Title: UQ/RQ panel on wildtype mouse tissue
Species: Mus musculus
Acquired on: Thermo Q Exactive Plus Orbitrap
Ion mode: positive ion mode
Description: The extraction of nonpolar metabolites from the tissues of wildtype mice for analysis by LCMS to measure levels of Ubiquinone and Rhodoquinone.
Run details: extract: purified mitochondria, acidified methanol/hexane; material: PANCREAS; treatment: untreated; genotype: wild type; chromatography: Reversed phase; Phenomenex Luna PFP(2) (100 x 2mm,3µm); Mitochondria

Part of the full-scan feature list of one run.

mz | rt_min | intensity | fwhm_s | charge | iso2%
727.543 | 3.91 | 3.0e4 | 8 | - | -
826.563 | 3.92 | 7.2e4 | 8 | 1 | -
800.538 | 3.92 | 6.1e4 | 4 | - | -
915.758 | 3.92 | 3.9e4 | 11 | - | -
868.664 | 3.92 | 3.8e4 | 11 | - | -
722.509 | 3.92 | 3.3e4 | 11 | - | -
770.419 | 3.92 | 2.3e4 | 4 | - | -
898.732 | 3.93 | 7.2e4 | 10 | 1 | -
867.672 | 3.93 | 6.6e4 | 11 | - | -
758.855 | 3.93 | 6.2e4 | 9 | - | -
896.708 | 3.93 | 6.1e4 | 7 | - | -
758.798 | 3.93 | 4.7e4 | 7 | - | -
950.753 | 3.93 | 4.5e4 | 9 | 1 | -
855.566 | 3.93 | 4.3e4 | 8 | - | -
788.918 | 3.93 | 4.3e4 | 5 | - | -
775.641 | 3.93 | 4.1e4 | 4 | - | -
929.766 | 3.93 | 3.6e4 | 9 | - | -
844.533 | 3.93 | 3.6e4 | 3 | - | -
634.542 | 3.93 | 3.4e4 | 3 | - | -
860.606 | 3.93 | 3.2e4 | 4 | - | -
854.574 | 3.94 | 7.4e4 | 16 | - | -
824.625 | 3.94 | 7.2e4 | 5 | 1 | -
976.772 | 3.94 | 5.7e4 | 11 | - | -
858.731 | 3.94 | 5.5e4 | 5 | 1 | -
758.275 | 3.94 | 5.2e4 | 10 | - | -
872.719 | 3.94 | 5.0e4 | 4 | - | -
705.556 | 3.94 | 4.0e4 | 11 | - | -
979.787 | 3.94 | 3.5e4 | 9 | - | -
654.545 | 3.94 | 3.5e4 | 6 | - | -
821.538 | 3.94 | 2.8e4 | 5 | - | -
801.680 | 3.94 | 2.5e4 | 9 | - | -
910.760 | 3.94 | 2.4e4 | 7 | - | -
874.548 | 3.94 | 2.2e4 | 4 | - | -
953.775 | 3.95 | 7.9e4 | 10 | - | -
914.765 | 3.95 | 7.2e4 | 11 | - | -
912.758 | 3.95 | 4.6e4 | 10 | 1 | -
601.516 | 3.95 | 3.9e4 | 7 | - | -
892.669 | 3.95 | 3.8e4 | 7 | - | -
759.207 | 3.95 | 3.3e4 | 3 | - | -
860.748 | 3.95 | 3.2e4 | 5 | - | -
940.777 | 3.96 | 6.5e4 | 11 | 1 | -
802.647 | 3.96 | 5.8e4 | 5 | - | -
910.566 | 3.96 | 4.9e4 | 5 | - | -
731.583 | 3.97 | 6.8e4 | 22 | - | -
846.604 | 3.97 | 5.1e4 | 13 | 1 | -
819.592 | 3.97 | 4.5e4 | 67 | - | -
940.792 | 3.98 | 5.6e4 | 5 | 1 | -
907.600 | 3.98 | 3.6e4 | 2 | - | -
893.676 | 3.98 | 2.5e4 | 8 | - | -
865.639 | 3.98 | 2.2e4 | 5 | - | -
978.784 | 3.99 | 5.9e4 | 9 | - | -
885.745 | 3.99 | 5.8e4 | 9 | - | -
820.600 | 3.99 | 5.3e4 | 10 | - | -
749.521 | 3.99 | 3.8e4 | 4 | - | -
977.774 | 3.99 | 3.7e4 | 10 | - | -
878.517 | 3.99 | 3.5e4 | 4 | - | -
860.740 | 3.99 | 3.2e4 | 4 | - | -
693.520 | 3.99 | 2.9e4 | 2 | - | -
823.607 | 4.00 | 7.7e4 | 11 | - | -
903.748 | 4.00 | 6.2e4 | 10 | - | -
858.746 | 4.00 | 5.7e4 | 7 | - | -
782.270 | 4.00 | 4.8e4 | 10 | - | -
848.618 | 4.00 | 3.2e4 | 4 | - | -
870.702 | 4.00 | 2.7e4 | 10 | - | -
895.690 | 4.00 | 2.5e4 | 14 | - | -
798.606 | 4.01 | 6.6e4 | 10 | - | -
884.545 | 4.01 | 5.7e4 | 18 | - | -
676.526 | 4.01 | 4.4e4 | 6 | - | -
782.330 | 4.01 | 4.3e4 | 7 | - | -
954.775 | 4.01 | 3.3e4 | 11 | - | -
928.584 | 4.01 | 3.1e4 | 7 | - | -
677.516 | 4.02 | 3.8e4 | 5 | - | -
615.469 | 4.02 | 2.5e4 | 4 | - | -
692.413 | 4.03 | 2.3e4 | 5 | - | -
727.547 | 4.04 | 3.0e4 | 12 | - | -
610.622 | 4.06 | 6.0e4 | 4 | - | -
604.381 | 4.06 | 2.4e4 | 12 | - | -
852.421 | 4.06 | 2.2e4 | 6 | - | -
938.441 | 4.07 | 3.1e4 | 3 | - | -
655.559 | 4.07 | 2.4e4 | 4 | - | -
636.485 | 4.08 | 2.6e4 | 7 | - | -
952.583 | 4.08 | 2.5e4 | 6 | - | -
611.187 | 4.08 | 2.1e4 | 18 | - | -
892.677 | 4.09 | 2.8e4 | 8 | - | -
864.499 | 4.09 | 2.5e4 | 4 | - | -
612.177 | 4.09 | 2.4e4 | 14 | - | -
616.465 | 4.11 | 6.3e4 | 31 | - | -
714.518 | 4.11 | 6.1e4 | 8 | 1 | -
818.617 | 4.11 | 5.6e4 | 11 | - | -
645.493 | 4.11 | 5.1e4 | 10 | - | -
748.515 | 4.11 | 4.7e4 | 3 | - | -
855.590 | 4.11 | 2.5e4 | 13 | - | -
615.621 | 4.11 | 2.4e4 | 4 | - | -
817.453 | 4.12 | 5.3e4 | 7 | - | -
660.495 | 4.12 | 4.8e4 | 11 | - | -
848.645 | 4.12 | 3.7e4 | 20 | - | -
908.524 | 4.12 | 3.5e4 | 9 | - | -
696.515 | 4.12 | 2.8e4 | 12 | - | -
618.422 | 4.12 | 2.4e4 | 8 | - | -
658.509 | 4.13 | 7.8e4 | 28 | 1 | -
621.440 | 4.13 | 6.6e4 | 30 | - | -
652.520 | 4.13 | 4.1e4 | 2 | - | -
778.212 | 4.13 | 2.5e4 | 2 | - | -
650.490 | 4.13 | 2.5e4 | 5 | - | -
605.399 | 4.13 | 2.3e4 | 12 | - | -
861.496 | 4.13 | 2.3e4 | 6 | - | -
878.500 | 4.14 | 7.3e4 | 7 | - | -
687.546 | 4.14 | 5.2e4 | 12 | - | -
660.485 | 4.14 | 4.9e4 | 4 | - | -
674.505 | 4.14 | 4.3e4 | 14 | - | -
879.484 | 4.14 | 3.7e4 | 6 | - | -
646.472 | 4.14 | 3.0e4 | 11 | 1 | -
737.538 | 4.14 | 2.8e4 | 6 | 2 | -
710.484 | 4.14 | 2.6e4 | 6 | - | -
760.223 | 4.14 | 2.6e4 | 8 | - | -
818.470 | 4.14 | 2.5e4 | 6 | - | -
962.709 | 4.14 | 2.3e4 | 5 | - | -
638.655 | 4.14 | 2.1e4 | 10 | 1 | -
774.584 | 4.15 | 6.9e4 | 10 | - | -
670.516 | 4.15 | 4.9e4 | 9 | - | -
659.500 | 4.15 | 4.4e4 | 10 | - | -
920.697 | 4.15 | 4.4e4 | 19 | - | -
820.628 | 4.15 | 3.1e4 | 5 | - | -
862.661 | 4.15 | 3.1e4 | 10 | - | -
964.728 | 4.15 | 2.9e4 | 6 | - | -
759.227 | 4.15 | 2.9e4 | 6 | - | -
890.648 | 4.15 | 2.9e4 | 10 | - | -
795.457 | 4.15 | 2.8e4 | 6 | - | -
637.474 | 4.15 | 2.4e4 | 7 | - | -
624.557 | 4.15 | 2.3e4 | 3 | - | -
606.472 | 4.16 | 7.2e4 | 9 | 1 | 43
693.524 | 4.16 | 6.1e4 | 4 | 2 | -
876.665 | 4.16 | 5.3e4 | 15 | 1 | 34
626.498 | 4.16 | 4.5e4 | 6 | - | -
635.992 | 4.16 | 4.3e4 | 9 | - | -
669.405 | 4.16 | 2.7e4 | 4 | - | -
721.471 | 4.16 | 2.5e4 | 6 | - | -
857.518 | 4.17 | 7.0e4 | 7 | - | -
832.634 | 4.17 | 6.9e4 | 6 | 1 | -
682.491 | 4.17 | 3.4e4 | 10 | - | -
710.577 | 4.17 | 2.9e4 | 3 | - | -
623.458 | 4.17 | 2.8e4 | 10 | - | -
921.715 | 4.17 | 2.8e4 | 4 | - | -
801.598 | 4.17 | 2.3e4 | 6 | - | -
641.470 | 4.17 | 2.1e4 | 6 | - | -
698.536 | 4.18 | 5.2e4 | 8 | - | -
742.557 | 4.18 | 5.1e4 | 6 | - | -
839.639 | 4.18 | 3.8e4 | 7 | - | -
694.538 | 4.18 | 3.5e4 | 6 | - | -
936.560 | 4.18 | 3.2e4 | 6 | - | -
737.548 | 4.18 | 2.9e4 | 9 | - | -
774.446 | 4.18 | 2.7e4 | 3 | - | -
864.659 | 4.18 | 2.5e4 | 6 | - | -
643.357 | 4.18 | 2.4e4 | 4 | - | -
619.458 | 4.19 | 7.9e4 | 13 | 2 | -
751.573 | 4.19 | 7.6e4 | 10 | 2 | -
656.534 | 4.19 | 6.9e4 | 11 | - | -
723.044 | 4.19 | 5.8e4 | 12 | - | -
665.009 | 4.19 | 5.2e4 | 14 | - | -
802.598 | 4.19 | 4.3e4 | 7 | - | -
704.524 | 4.19 | 4.3e4 | 4 | - | -
606.972 | 4.19 | 4.1e4 | 12 | 2 | -
829.603 | 4.19 | 2.6e4 | 4 | - | -
881.286 | 4.19 | 2.3e4 | 5 | - | -
614.619 | 4.20 | 7.9e4 | 10 | - | -
823.613 | 4.20 | 3.9e4 | 7 | - | -
740.545 | 4.20 | 3.6e4 | 6 | - | -
884.665 | 4.20 | 2.2e4 | 2 | - | -
654.513 | 4.21 | 3.9e4 | 4 | - | -
900.729 | 4.21 | 3.4e4 | 6 | - | -
800.582 | 4.21 | 3.3e4 | 9 | - | -
631.468 | 4.21 | 2.8e4 | 11 | - | -
861.640 | 4.21 | 2.3e4 | 10 | - | -
728.577 | 4.22 | 6.9e4 | 4 | - | -
772.602 | 4.22 | 6.4e4 | 3 | - | -
601.465 | 4.22 | 5.9e4 | 13 | - | -
617.471 | 4.22 | 4.9e4 | 14 | 1 | -
781.088 | 4.22 | 4.7e4 | 14 | - | -
839.128 | 4.22 | 4.1e4 | 14 | - | -
939.512 | 4.22 | 3.0e4 | 6 | - | -
671.502 | 4.22 | 3.0e4 | 12 | - | -
897.170 | 4.22 | 2.5e4 | 9 | 1 | -
847.630 | 4.22 | 2.5e4 | 10 | - | -
958.690 | 4.22 | 2.2e4 | 4 | - | -
766.070 | 4.22 | 2.2e4 | 12 | - | -
838.637 | 4.23 | 6.8e4 | 10 | - | -
684.567 | 4.23 | 5.3e4 | 3 | - | -
723.052 | 4.23 | 4.9e4 | 4 | - | -
610.502 | 4.23 | 4.8e4 | 18 | - | -
730.406 | 4.23 | 4.7e4 | 5 | - | -
701.556 | 4.23 | 4.6e4 | 6 | - | -
657.520 | 4.23 | 4.4e4 | 5 | - | -
810.109 | 4.23 | 4.2e4 | 15 | - | -
804.586 | 4.23 | 3.8e4 | 9 | - | -
755.560 | 4.23 | 3.8e4 | 2 | - | -
692.523 | 4.23 | 3.7e4 | 11 | - | -
671.516 | 4.23 | 3.4e4 | 6 | - | -
726.556 | 4.23 | 3.3e4 | 8 | - | -
924.650 | 4.23 | 3.0e4 | 12 | - | -
835.583 | 4.23 | 2.9e4 | 4 | - | -
818.448 | 4.23 | 2.9e4 | 8 | 1 | -
954.699 | 4.23 | 2.5e4 | 3 | 2 | -
731.422 | 4.23 | 2.3e4 | 18 | - | -
611.352 | 4.23 | 2.2e4 | 13 | - | -
929.661 | 4.23 | 2.2e4 | 6 | 1 | 74
925.659 | 4.24 | 4.0e4 | 6 | - | -
904.703 | 4.24 | 3.8e4 | 6 | - | -
868.151 | 4.24 | 3.6e4 | 7 | - | -
879.285 | 4.24 | 3.5e4 | 10 | - | -
861.473 | 4.24 | 3.0e4 | 10 | - | -
968.688 | 4.24 | 2.9e4 | 12 | - | -
819.603 | 4.24 | 2.8e4 | 10 | - | -
845.635 | 4.24 | 2.6e4 | 12 | - | -
992.745 | 4.24 | 2.5e4 | 18 | - | -
891.654 | 4.24 | 2.2e4 | 7 | 1 | -
674.518 | 4.25 | 7.1e4 | 6 | 1 | -
707.535 | 4.25 | 6.9e4 | 23 | - | -
823.104 | 4.25 | 6.4e4 | 11 | - | -
692.531 | 4.25 | 4.6e4 | 17 | - | -
860.670 | 4.25 | 4.0e4 | 9 | - | -
820.612 | 4.25 | 4.0e4 | 9 | - | -
626.498 | 4.25 | 4.0e4 | 7 | - | -
840.672 | 4.25 | 3.9e4 | 9 | - | -
705.484 | 4.25 | 3.7e4 | 4 | - | -
956.733 | 4.25 | 3.4e4 | 15 | 1 | -
712.569 | 4.25 | 3.0e4 | 7 | - | -
679.007 | 4.25 | 2.8e4 | 11 | - | -
926.178 | 4.25 | 2.6e4 | 11 | 2 | -
797.526 | 4.25 | 2.3e4 | 5 | - | -
863.646 | 4.26 | 2.6e4 | 10 | - | -
938.695 | 4.26 | 2.6e4 | 3 | - | -
928.692 | 4.26 | 2.5e4 | 5 | - | -
873.648 | 4.26 | 2.3e4 | 5 | - | -
908.690 | 4.26 | 2.2e4 | 5 | - | -
728.573 | 4.27 | 6.7e4 | 10 | - | -
880.632 | 4.27 | 6.3e4 | 7 | 1 | -
762.444 | 4.27 | 6.0e4 | 2 | - | -
851.625 | 4.27 | 5.5e4 | 14 | - | -
659.515 | 4.27 | 4.1e4 | 2 | - | -
703.551 | 4.27 | 3.9e4 | 6 | - | -
692.541 | 4.27 | 3.7e4 | 6 | - | -
655.379 | 4.27 | 3.5e4 | 7 | - | -
837.601 | 4.27 | 3.2e4 | 6 | - | -
687.383 | 4.27 | 3.2e4 | 9 | - | -
602.443 | 4.27 | 3.1e4 | 5 | - | -
685.535 | 4.27 | 2.8e4 | 4 | - | -
881.298 | 4.27 | 2.7e4 | 7 | 3 | -
863.631 | 4.27 | 2.5e4 | 6 | - | -
952.719 | 4.27 | 2.2e4 | 3 | - | -
794.086 | 4.28 | 6.5e4 | 12 | 1 | -
869.673 | 4.28 | 3.0e4 | 4 | - | -
903.658 | 4.28 | 2.9e4 | 12 | - | -
845.622 | 4.28 | 2.8e4 | 6 | - | -
611.617 | 4.28 | 2.3e4 | 10 | - | -
688.523 | 4.29 | 7.8e4 | 14 | - | -
642.512 | 4.29 | 6.8e4 | 6 | - | -
727.433 | 4.29 | 6.0e4 | 2 | 1 | -
684.554 | 4.29 | 5.2e4 | 5 | - | -
624.557 | 4.29 | 4.1e4 | 10 | - | -
756.567 | 4.29 | 4.0e4 | 7 | - | -
741.560 | 4.29 | 3.1e4 | 6 | 2 | -
882.670 | 4.29 | 3.1e4 | 10 | - | -
802.617 | 4.29 | 3.0e4 | 4 | - | -
875.643 | 4.29 | 3.0e4 | 10 | - | -
888.646 | 4.29 | 2.7e4 | 10 | - | -
928.704 | 4.29 | 2.6e4 | 7 | - | -
886.678 | 4.29 | 2.4e4 | 4 | - | -
889.662 | 4.29 | 2.4e4 | 11 | - | -
982.731 | 4.29 | 2.2e4 | 7 | - | -
855.606 | 4.29 | 2.2e4 | 3 | - | -
634.447 | 4.30 | 7.0e4 | 14 | - | -
601.478 | 4.30 | 6.5e4 | 7 | - | -
652.559 | 4.30 | 5.0e4 | 6 | - | -
843.625 | 4.30 | 4.5e4 | 4 | - | -
787.464 | 4.30 | 4.5e4 | 4 | - | -
867.673 | 4.30 | 4.0e4 | 4 | - | -
738.629 | 4.30 | 3.7e4 | 5 | 1 | 45
909.683 | 4.30 | 3.7e4 | 6 | - | -
839.652 | 4.30 | 3.6e4 | 7 | - | -
693.462 | 4.30 | 3.6e4 | 4 | - | -
881.135 | 4.30 | 3.3e4 | 10 | 2 | -
636.556 | 4.30 | 3.0e4 | 2 | 1 | -
933.690 | 4.30 | 2.3e4 | 9 | - | -
930.692 | 4.30 | 2.2e4 | 7 | - | -
852.122 | 4.31 | 4.5e4 | 12 | 1 | -
896.687 | 4.31 | 4.4e4 | 3 | - | -
824.652 | 4.31 | 4.4e4 | 4 | - | -
705.499 | 4.31 | 2.9e4 | 6 | - | -
812.662 | 4.31 | 2.3e4 | 7 | - | -
910.171 | 4.31 | 2.3e4 | 6 | - | -
651.563 | 4.31 | 2.2e4 | 3 | - | -
608.557 | 4.32 | 7.1e4 | 5 | 1 | -
667.437 | 4.32 | 5.7e4 | 2 | - | -
738.498 | 4.32 | 4.7e4 | 7 | - | -
747.553 | 4.32 | 3.4e4 | 10 | - | -
814.627 | 4.32 | 3.2e4 | 5 | - | -
859.652 | 4.32 | 3.2e4 | 2 | - | -
834.607 | 4.32 | 2.8e4 | 7 | - | -
721.562 | 4.32 | 2.7e4 | 4 | - | -
884.702 | 4.32 | 2.4e4 | 2 | - | -
721.056 | 4.33 | 6.9e4 | 10 | - | -
655.497 | 4.33 | 6.3e4 | 4 | - | -
663.013 | 4.33 | 4.9e4 | 10 | - | -
704.517 | 4.33 | 4.6e4 | 7 | - | -
799.611 | 4.33 | 4.5e4 | 9 | 1 | -
625.391 | 4.33 | 4.5e4 | 7 | 1 | -
868.688 | 4.33 | 4.4e4 | 4 | - | -
894.677 | 4.33 | 4.2e4 | 7 | - | -
687.529 | 4.33 | 3.9e4 | 3 | - | -
618.480 | 4.33 | 3.9e4 | 6 | - | -
887.668 | 4.33 | 3.2e4 | 9 | - | -
938.714 | 4.33 | 3.1e4 | 6 | 1 | -
916.673 | 4.33 | 2.9e4 | 8 | - | -
879.599 | 4.33 | 2.8e4 | 7 | - | -
892.688 | 4.33 | 2.8e4 | 6 | - | -
862.637 | 4.33 | 2.6e4 | 5 | - | -
754.627 | 4.33 | 2.4e4 | 6 | - | -
623.544 | 4.33 | 2.3e4 | 13 | - | -
766.653 | 4.33 | 2.3e4 | 3 | - | -
677.482 | 4.34 | 7.7e4 | 3 | - | -
638.575 | 4.34 | 7.2e4 | 4 | - | -
657.518 | 4.34 | 6.0e4 | 12 | - | -
645.505 | 4.34 | 4.8e4 | 17 | - | -
650.552 | 4.34 | 4.8e4 | 7 | - | -
829.619 | 4.34 | 4.7e4 | 10 | - | -
670.527 | 4.34 | 4.6e4 | 9 | - | -
873.646 | 4.34 | 4.0e4 | 20 | - | -
917.689 | 4.34 | 3.6e4 | 4 | - | -
707.482 | 4.34 | 3.6e4 | 4 | - | -
912.711 | 4.34 | 3.4e4 | 10 | 1 | -
791.535 | 4.34 | 3.4e4 | 4 | - | -
874.633 | 4.34 | 3.1e4 | 13 | - | -
940.733 | 4.34 | 2.9e4 | 9 | - | -
984.754 | 4.34 | 2.3e4 | 4 | - | -
937.706 | 4.34 | 2.2e4 | 6 | - | -
896.152 | 4.34 | 2.2e4 | 6 | - | -
643.525 | 4.35 | 6.3e4 | 26 | - | -
666.597 | 4.35 | 5.6e4 | 4 | - | -
659.523 | 4.35 | 5.2e4 | 6 | - | -
700.558 | 4.35 | 4.7e4 | 6 | - | -
757.592 | 4.35 | 4.6e4 | 15 | - | -
774.428 | 4.35 | 4.6e4 | 12 | - | -
792.536 | 4.35 | 3.6e4 | 2 | - | -
718.550 | 4.35 | 3.0e4 | 4 | - | -
668.594 | 4.35 | 2.7e4 | 6 | - | -
797.545 | 4.35 | 2.7e4 | 8 | - | -
907.640 | 4.35 | 2.5e4 | 4 | - | -
919.706 | 4.35 | 2.4e4 | 10 | - | -
721.476 | 4.36 | 6.5e4 | 2 | - | -
768.533 | 4.36 | 6.2e4 | 7 | 1 | -
830.630 | 4.36 | 5.0e4 | 14 | - | -
761.575 | 4.36 | 4.8e4 | 4 | - | -
755.575 | 4.36 | 3.8e4 | 5 | - | -
738.510 | 4.36 | 3.6e4 | 4 | - | -
635.452 | 4.36 | 3.6e4 | 6 | - | -
613.512 | 4.36 | 2.7e4 | 9 | - | -
630.620 | 4.37 | 5.6e4 | 13 | - | -
775.582 | 4.37 | 3.9e4 | 10 | - | -
892.674 | 4.37 | 3.5e4 | 3 | - | -
854.559 | 4.37 | 2.8e4 | 5 | - | -
751.514 | 4.37 | 2.7e4 | 3 | - | -
905.655 | 4.37 | 2.6e4 | 6 | - | -
936.713 | 4.37 | 2.4e4 | 6 | - | -
838.540 | 4.37 | 2.4e4 | 2 | - | -
840.563 | 4.37 | 2.3e4 | 7 | - | -
975.730 | 4.37 | 2.2e4 | 7 | - | -
824.662 | 4.38 | 4.1e4 | 3 | - | -
894.691 | 4.38 | 4.1e4 | 2 | - | -
615.491 | 4.38 | 4.0e4 | 3 | - | -
602.440 | 4.38 | 3.0e4 | 2 | - | -
906.680 | 4.38 | 2.2e4 | 4 | - | -
734.551 | 4.39 | 4.0e4 | 3 | - | -
650.564 | 4.39 | 3.5e4 | 4 | - | -
763.585 | 4.39 | 3.3e4 | 7 | - | -
632.645 | 4.39 | 3.1e4 | 4 | - | -
889.685 | 4.39 | 2.7e4 | 4 | - | -
668.535 | 4.39 | 2.4e4 | 6 | - | -
932.686 | 4.39 | 2.3e4 | 15 | - | -
669.536 | 4.39 | 2.3e4 | 6 | - | -
858.658 | 4.40 | 4.0e4 | 11 | - | -
863.614 | 4.40 | 2.8e4 | 7 | - | -
884.716 | 4.40 | 2.8e4 | 2 | - | -
671.546 | 4.40 | 2.7e4 | 3 | - | -
747.576 | 4.40 | 2.5e4 | 6 | - | -
785.584 | 4.41 | 6.3e4 | 6 | - | -
716.549 | 4.41 | 6.0e4 | 3 | - | -
815.633 | 4.41 | 4.8e4 | 4 | - | -
622.546 | 4.41 | 4.1e4 | 13 | - | -
902.680 | 4.41 | 3.7e4 | 4 | - | -
689.374 | 4.41 | 3.4e4 | 3 | - | -
639.576 | 4.41 | 3.4e4 | 10 | - | -
687.394 | 4.41 | 3.1e4 | 4 | - | -
679.589 | 4.41 | 3.1e4 | 5 | - | -
846.621 | 4.41 | 3.0e4 | 8 | - | -
805.577 | 4.41 | 2.9e4 | 14 | - | -
629.502 | 4.41 | 2.9e4 | 2 | - | -
911.696 | 4.41 | 2.8e4 | 9 | - | -
866.148 | 4.41 | 2.7e4 | 7 | - | -
831.648 | 4.41 | 2.6e4 | 2 | - | -
951.679 | 4.41 | 2.6e4 | 4 | - | -
